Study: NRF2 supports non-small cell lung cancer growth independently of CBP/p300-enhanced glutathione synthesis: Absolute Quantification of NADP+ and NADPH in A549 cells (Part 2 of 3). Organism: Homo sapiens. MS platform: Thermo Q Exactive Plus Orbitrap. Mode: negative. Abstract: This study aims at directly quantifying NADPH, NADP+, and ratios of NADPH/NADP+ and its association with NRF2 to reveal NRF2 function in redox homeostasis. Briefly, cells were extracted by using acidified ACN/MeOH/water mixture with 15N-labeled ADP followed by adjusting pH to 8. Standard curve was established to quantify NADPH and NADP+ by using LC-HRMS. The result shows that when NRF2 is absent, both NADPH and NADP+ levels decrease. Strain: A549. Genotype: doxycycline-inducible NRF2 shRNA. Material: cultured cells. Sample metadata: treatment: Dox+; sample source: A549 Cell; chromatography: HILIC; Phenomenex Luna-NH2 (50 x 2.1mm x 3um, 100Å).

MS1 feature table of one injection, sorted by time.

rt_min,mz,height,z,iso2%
0.47,254.091,2.5e5,-,-
0.47,76.970,2.2e5,-,-
0.47,262.166,1.7e5,-,-
0.47,181.135,1.6e5,-,-
0.47,186.974,1.6e5,-,-
0.47,302.161,1.6e5,-,-
0.47,540.327,1.5e5,-,-
0.47,538.965,1.3e5,-,-
0.47,105.046,1.7e5,-,-
0.47,176.929,1.3e5,-,-
0.47,343.140,1.0e5,-,-
0.48,235.182,4.9e5,-,-
0.48,314.969,2.8e5,-,-
0.48,173.108,2.6e5,-,-
0.48,343.064,2.5e5,-,-
0.48,228.151,1.8e5,-,-
0.48,174.089,1.3e5,-,-
0.48,599.300,1.2e5,-,-
0.48,297.135,6.5e5,-,-
0.48,199.145,4.9e5,-,-
0.48,172.096,4.6e5,-,-
0.48,226.135,4.2e5,-,-
0.48,357.156,4.2e5,1,-
0.48,100.934,4.1e5,-,-
0.48,198.104,2.7e5,-,-
0.48,268.182,2.4e5,-,-
0.48,470.216,1.9e5,-,-
0.48,301.167,1.7e5,-,-
0.48,248.150,1.1e5,-,-
0.49,213.056,7.0e5,-,-
0.49,368.977,3.9e5,-,-
0.49,119.017,2.6e5,-,-
0.49,187.107,2.4e5,-,-
0.49,286.974,2.2e5,-,-
0.49,598.955,2.1e5,-,-
0.49,582.283,1.9e5,-,-
0.49,140.983,1.7e5,-,-
0.49,131.062,1.5e5,-,-
0.49,519.296,1.4e5,-,-
0.49,505.318,1.3e5,-,-
0.49,516.951,9.5e4,-,-
0.49,296.082,1.9e6,1,-
0.49,271.086,1.4e6,-,-
0.49,285.101,1.4e6,1,-
0.49,342.088,1.3e6,1,-
0.49,500.279,1.2e6,1,-
0.49,436.284,1.1e6,1,-
0.49,207.070,1.0e6,-,-
0.49,193.054,8.5e5,-,-
0.49,268.104,8.0e5,-,-
0.49,478.294,7.5e5,1,-
0.49,107.037,7.3e5,-,-
0.49,524.279,5.3e5,-,-
0.49,112.052,5.1e5,-,-
0.49,241.075,5.0e5,-,-
0.49,480.310,4.6e5,1,-
0.49,176.043,4.5e5,-,-
0.49,257.070,4.1e5,-,-
0.49,452.278,3.9e5,-,-
0.49,464.315,3.7e5,-,-
0.49,92.026,2.7e5,-,-
0.49,181.054,2.5e5,-,-
0.49,491.302,2.4e5,-,-
0.49,567.319,2.3e5,-,-
0.49,462.299,2.3e5,-,-
0.49,174.059,2.2e5,-,-
0.49,425.179,2.1e5,-,-
0.49,518.287,2.0e5,-,-
0.49,498.263,2.0e5,-,-
0.49,565.969,1.4e5,-,-
0.49,127.006,1.3e5,-,-
0.49,555.318,1.3e5,-,-
0.49,503.300,1.0e5,-,-
0.50,345.080,5.3e5,-,-
0.50,165.077,4.6e5,-,-
0.50,553.339,4.4e5,-,-
0.50,407.281,3.8e5,-,-
0.50,512.331,3.7e5,-,-
0.50,461.292,3.4e5,-,-
0.50,477.287,3.2e5,-,-
0.50,257.047,2.9e5,-,-
0.50,569.335,2.3e5,-,-
0.50,253.093,1.8e5,-,-
0.50,450.263,1.6e5,-,-
0.50,551.324,1.6e5,-,-
0.50,565.340,1.4e5,-,-
0.50,253.075,1.4e5,-,-
0.50,101.061,1.2e5,-,-
0.50,581.334,1.1e5,-,-
0.50,331.000,1.3e6,-,-
0.50,248.997,7.7e5,-,-
0.50,113.022,5.6e5,-,-
0.50,166.994,5.5e5,-,-
0.50,194.989,4.2e5,-,-
0.51,61.228,1.3e6,-,-
0.51,413.003,1.3e6,-,-
0.51,450.981,6.5e5,-,-
0.51,388.156,6.3e5,1,-
0.51,141.193,2.1e5,-,-
0.51,303.006,1.8e5,-,-
0.51,265.017,1.5e5,-,-
0.51,436.964,1.4e5,-,-
0.51,680.958,5.0e5,-,-
0.52,495.008,1.3e6,-,-
0.52,614.987,1.0e6,-,-
0.52,567.028,9.7e5,1,-
0.52,532.984,7.9e5,-,-
0.52,732.984,5.5e5,-,-
0.52,762.962,5.5e5,-,-
0.52,553.989,4.6e5,-,-
0.52,579.966,3.5e5,-,-
0.52,141.052,2.8e5,-,-
0.52,606.971,2.5e5,-,-
0.52,369.117,2.2e5,-,-
0.52,512.987,2.1e5,-,-
0.52,553.013,1.5e6,-,-
0.52,358.995,1.1e6,-,-
0.52,478.975,1.0e6,-,-
0.52,750.981,9.4e5,-,-
0.52,627.977,9.1e5,-,-
0.52,396.972,8.7e5,-,-
0.52,326.111,6.4e5,-,-
0.52,364.123,5.3e5,-,-
0.52,531.000,5.3e5,-,-
0.52,702.973,4.3e5,-,-
0.52,223.039,3.8e5,-,-
0.52,277.028,3.7e5,-,-
0.52,600.971,3.2e5,-,-
0.52,628.477,2.9e5,-,-
0.52,661.971,2.7e5,-,-
0.52,403.000,2.4e5,-,-
0.52,601.979,2.3e5,-,-
0.52,61.339,2.1e5,-,-
0.53,560.979,1.8e6,-,-
0.53,272.013,1.4e6,-,-
0.53,642.981,1.4e6,-,-
0.53,608.988,1.0e6,-,-
0.53,586.975,7.6e5,2,-
0.53,696.990,7.5e5,-,-
0.53,485.025,6.8e5,-,-
0.53,635.993,6.0e5,-,-
0.53,594.991,6.0e5,-,-
0.53,653.989,4.7e5,-,-
0.53,577.008,4.5e5,-,-
0.53,669.480,4.0e5,-,-
0.53,860.995,3.7e5,-,-
0.53,473.283,3.7e5,-,-
0.53,211.009,2.4e5,-,-
0.53,63.890,1.4e5,-,-
0.53,223.031,1.8e6,-,-
0.53,724.985,1.4e6,-,-
0.53,709.022,1.4e6,-,-
0.53,649.990,1.2e6,2,-
0.53,668.978,1.2e6,-,-
0.53,761.013,1.2e6,-,-
0.53,709.980,1.2e6,-,-
0.53,616.498,1.2e6,2,-
0.53,806.988,9.7e5,-,-
0.53,649.032,8.6e5,-,-
0.53,731.035,8.4e5,-,-
0.53,778.994,7.5e5,-,-
0.53,79.452,7.4e5,-,-
0.53,832.984,6.8e5,-,-
0.53,844.965,6.4e5,-,-
0.53,743.974,4.8e5,-,-
0.53,784.975,3.9e5,-,-
0.53,63.891,3.8e5,-,-
0.53,613.004,3.1e5,-,-
0.53,676.995,2.5e5,-,-
0.53,485.006,2.4e5,-,-
0.54,151.062,1.6e6,-,-
0.54,772.994,7.4e5,-,-
0.54,211.082,3.0e5,-,-
0.54,533.992,1.5e6,-,-
0.54,436.020,1.3e6,-,-
0.54,690.991,1.1e6,-,-
0.54,108.007,6.6e5,-,-
0.54,526.985,3.7e5,-,-
0.54,773.496,3.0e5,-,-
0.54,735.991,2.9e5,-,-
0.55,679.010,1.2e6,-,-
0.55,592.030,5.1e5,-,-
0.55,447.036,4.2e5,-,-
0.55,183.014,3.3e5,-,-
0.55,683.011,3.0e5,-,-
0.55,561.981,1.9e5,-,-
0.55,891.026,1.1e6,-,-
0.55,802.015,9.2e5,-,-
0.55,370.011,5.5e5,-,-
0.55,79.450,2.9e5,-,-
0.56,604.016,1.8e6,-,-
0.56,71.014,1.7e6,-,-
0.56,659.178,1.4e6,-,-
0.56,261.059,1.3e6,-,-
0.56,702.027,1.2e6,-,-
0.56,657.499,1.2e6,-,-
0.56,720.012,1.2e6,-,-
0.56,749.033,1.2e6,-,-
0.56,862.003,1.1e6,1,-
0.56,744.014,9.6e5,-,-
0.56,70.339,7.7e5,-,-
0.56,563.014,7.3e5,-,-
0.56,539.023,7.1e5,-,-
0.56,781.005,6.0e5,-,-
0.56,529.272,5.7e5,-,-
0.56,662.010,4.5e5,-,-
0.56,732.495,4.3e5,-,-
0.56,872.038,4.2e5,-,-
0.56,867.017,4.1e5,-,-
0.56,833.486,3.9e5,-,-
0.56,725.987,2.7e5,-,-
0.56,88.564,2.6e5,-,-
0.56,79.564,2.3e5,-,-
0.56,68.783,2.2e5,-,-
0.56,365.268,1.8e6,1,-
0.56,768.523,1.5e6,2,-
0.56,809.525,1.4e6,-,-
0.56,786.113,9.1e5,-,-
0.56,96.759,8.8e5,-,-
0.56,821.505,7.2e5,-,-
0.56,628.023,7.0e5,-,-
0.56,843.017,6.7e5,-,-
0.56,493.092,6.1e5,-,-
0.56,509.149,5.7e5,-,-
0.56,635.014,5.0e5,-,-
0.56,325.185,5.0e5,-,-
0.56,679.512,4.4e5,-,-
0.56,129.006,3.9e5,-,-
0.56,71.035,3.1e5,-,-
0.57,704.110,1.5e6,1,-
0.57,797.544,1.4e6,-,-
0.57,79.452,1.3e6,-,-
0.57,310.151,1.1e6,-,-
0.57,182.075,1.1e6,-,-
0.57,523.000,1.0e6,-,-
0.57,715.540,8.9e5,-,-
0.57,850.525,8.7e5,-,-
0.57,153.017,7.8e5,-,-
0.57,879.548,7.1e5,-,-
0.57,791.983,7.0e5,-,-
0.57,101.025,6.4e5,-,-
0.57,447.271,6.4e5,-,-
0.57,311.169,6.1e5,-,-
0.57,884.019,6.0e5,-,-
0.57,813.997,5.9e5,-,-
0.57,708.031,5.6e5,-,-
0.57,741.006,5.5e5,-,-
0.57,761.516,5.5e5,-,-
0.57,534.495,5.3e5,-,-
0.57,897.504,4.8e5,-,-
0.57,749.534,4.6e5,-,-
0.57,241.093,4.5e5,-,-
0.57,119.035,4.0e5,-,-
0.57,691.190,4.0e5,-,-
0.57,873.985,4.0e5,-,-
0.57,131.035,3.1e5,-,-
0.57,401.041,3.0e5,-,-
0.57,838.001,2.9e5,-,-
0.57,62.187,2.7e5,-,-
0.57,73.002,2.6e5,-,-
0.57,64.808,2.3e5,-,-
0.57,85.595,2.1e5,-,-
0.57,82.114,1.8e5,-,-
0.57,113.025,1.8e6,-,-
0.57,831.035,1.0e6,-,-
0.57,790.034,9.4e5,2,-
0.57,674.038,8.6e5,-,-
0.57,281.249,8.4e5,-,-
0.57,567.986,7.7e5,-,-
0.57,518.022,6.4e5,-,-
0.57,117.260,6.1e5,-,-
0.57,862.506,6.0e5,2,-
0.57,791.026,5.9e5,-,-
0.57,784.031,4.6e5,-,-
0.57,82.003,4.5e5,-,-
0.57,137.761,3.8e5,-,-
0.57,737.004,3.5e5,-,-
0.58,744.515,5.5e5,-,-
0.58,891.527,5.4e5,-,-
0.58,534.015,3.1e5,-,-
0.58,226.028,2.9e5,-,-
0.58,95.014,2.4e5,-,-
0.58,89.025,9.7e5,-,-
0.58,673.029,5.9e5,-,-
0.58,826.017,5.8e5,-,-
0.58,155.033,4.8e5,-,-
0.58,71.035,4.2e5,-,-
0.59,354.016,1.5e6,-,-
0.59,76.258,1.0e6,-,-
0.59,288.008,9.3e5,-,-
0.59,419.240,9.1e5,-,-
0.59,546.020,7.9e5,-,-
0.59,604.517,7.0e5,-,-
0.59,646.019,6.6e5,-,-
0.59,143.035,5.2e5,-,-
0.59,751.482,5.0e5,-,-
0.59,577.551,2.9e5,-,-
0.59,93.476,1.6e5,-,-
0.59,206.005,9.4e5,-,-
0.59,294.069,8.1e5,-,-
0.59,161.046,7.0e5,-,-
0.59,501.242,6.3e5,-,-
0.59,703.013,6.0e5,2,-
0.59,636.044,5.7e5,-,-
0.59,583.246,4.8e5,-,-
0.59,85.030,4.8e5,-,-
0.59,802.517,4.6e5,-,-
0.59,690.095,4.4e5,-,-
0.59,724.012,3.1e5,-,-
0.59,170.072,2.6e5,-,-
0.60,731.993,1.2e6,-,-
0.60,780.505,8.2e5,-,-
0.60,458.076,7.7e5,-,-
0.60,210.008,7.2e5,-,-
0.60,638.009,6.9e5,2,-
0.60,375.015,6.4e5,-,-
0.60,323.096,5.9e5,-,-
0.60,70.452,3.1e5,-,-
0.60,465.017,2.7e5,-,-
0.60,780.001,1.9e6,-,-
0.60,387.006,1.3e6,-,-
0.60,376.072,8.5e5,-,-
0.60,785.016,6.7e5,2,-
0.60,621.026,4.2e5,-,-
0.60,347.021,3.4e5,-,-
0.61,198.075,1.7e6,-,-
0.61,212.065,1.5e6,-,-
0.61,739.502,1.1e6,-,-
0.61,280.078,9.4e5,-,-
0.61,526.087,6.9e5,-,-
0.61,540.079,6.6e5,-,-
0.61,597.008,6.4e5,-,-
0.61,622.081,4.8e5,-,-
0.61,628.477,3.5e5,-,-
0.61,676.993,2.7e5,-,-
0.61,240.081,1.6e6,1,-
0.61,141.028,1.2e6,-,-
0.61,444.085,8.9e5,-,-
0.61,575.496,8.8e5,-,-
0.61,362.081,7.9e5,-,-
0.61,403.083,7.5e5,-,-
0.61,182.013,6.7e5,-,-
0.61,865.030,6.7e5,-,-
0.61,605.004,6.2e5,-,-
0.61,888.991,5.6e5,-,-
0.61,720.514,5.4e5,-,-
0.61,122.023,4.8e5,-,-
0.61,608.091,4.3e5,-,-
0.61,823.012,3.8e5,-,-
0.61,305.057,3.7e5,-,-
0.61,669.479,3.7e5,-,-
0.61,387.074,3.7e5,-,-
0.61,223.041,3.3e5,-,-
0.61,403.021,2.7e5,-,-
0.61,873.029,2.3e5,-,-
0.62,116.072,1.5e6,-,-
0.62,854.997,4.7e5,-,-
0.62,851.027,4.2e5,-,-
0.62,227.202,5.3e5,-,-
0.62,553.991,4.7e5,-,-
0.62,182.044,3.0e5,-,-
0.63,688.078,1.3e6,-,-
0.63,492.084,1.3e6,-,-
0.63,410.081,1.2e6,-,-
0.63,328.078,1.0e6,-,-
0.63,79.452,8.0e5,-,-
0.63,770.082,6.9e5,-,-
0.63,574.087,6.0e5,-,-
0.63,429.024,4.8e5,-,-
0.63,222.062,4.7e5,-,-
0.63,735.993,4.3e5,-,-
0.63,471.009,4.2e5,-,-
0.63,653.989,4.2e5,-,-
0.63,609.490,4.1e5,-,-
0.63,710.482,3.0e5,-,-
0.63,230.047,1.1e6,-,-
0.63,659.002,5.7e5,-,-
0.63,656.090,2.0e5,-,-
0.64,223.011,1.4e6,-,-
0.64,606.076,1.4e6,1,-
0.64,387.006,1.0e6,-,-
0.64,225.062,8.9e5,-,-
0.64,285.086,5.7e5,-,-
0.64,482.061,3.6e5,-,-
0.64,394.053,3.5e5,-,-
0.64,476.055,3.3e5,-,-
0.64,687.010,2.9e5,-,-
0.64,294.119,2.5e5,-,-
0.64,176.047,2.3e5,-,-
0.64,580.059,1.6e6,1,-
0.64,346.019,1.3e6,-,-
0.64,440.998,1.1e6,-,-
0.64,203.083,9.6e5,-,-
0.64,622.069,9.4e5,-,-
0.64,762.961,5.4e5,-,-
0.64,148.044,5.2e5,-,-
0.64,650.981,5.0e5,-,-
0.64,61.340,4.2e5,-,-
0.64,428.052,3.5e5,-,-
0.64,63.891,2.7e5,-,-
